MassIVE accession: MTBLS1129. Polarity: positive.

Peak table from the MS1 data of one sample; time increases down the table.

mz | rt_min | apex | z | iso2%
482.820 | 2.02 | 2.5e3 | - | -
86.096 | 2.02 | 2.4e3 | - | -
432.854 | 2.02 | 2.2e3 | - | -
182.985 | 2.02 | 3.7e3 | - | -
275.987 | 2.02 | 3.0e3 | - | -
254.997 | 2.02 | 2.8e3 | - | -
259.977 | 2.02 | 2.4e3 | - | -
307.907 | 2.02 | 2.3e3 | - | -
238.153 | 2.02 | 2.0e3 | - | -
236.073 | 2.04 | 7.3e3 | - | -
274.965 | 2.04 | 5.3e3 | - | -
348.103 | 2.04 | 8.5e3 | 1 | -
139.986 | 2.04 | 4.2e3 | - | -
218.974 | 2.05 | 2.9e3 | - | -
472.241 | 2.06 | 2.3e3 | - | -
255.003 | 2.06 | 2.8e3 | - | -
167.548 | 2.06 | 2.7e3 | - | -
216.086 | 2.07 | 2.6e3 | - | -
241.999 | 2.08 | 3.3e3 | 1 | -
259.974 | 2.09 | 2.1e3 | - | -
236.070 | 2.09 | 5.7e3 | - | -
282.907 | 2.09 | 3.7e3 | - | -
263.928 | 2.09 | 3.0e3 | - | -
275.019 | 2.10 | 1.3e4 | - | -
277.018 | 2.10 | 5.7e3 | 1 | -
144.982 | 2.10 | 5.1e3 | - | -
173.929 | 2.10 | 3.1e3 | - | -
146.978 | 2.10 | 3.0e3 | - | -
103.955 | 2.10 | 2.7e3 | - | -
172.306 | 2.11 | 1.1e4 | - | -
181.068 | 2.11 | 2.6e3 | - | -
195.121 | 2.11 | 1.0e4 | - | -
233.077 | 2.11 | 6.7e3 | - | -
201.131 | 2.11 | 5.2e3 | - | -
219.108 | 2.11 | 4.8e3 | - | -
258.979 | 2.13 | 2.8e3 | - | -
260.925 | 2.13 | 2.0e3 | - | -
384.114 | 2.14 | 6.6e3 | 1 | -
241.999 | 2.14 | 3.4e3 | - | -
282.903 | 2.15 | 4.0e3 | - | -
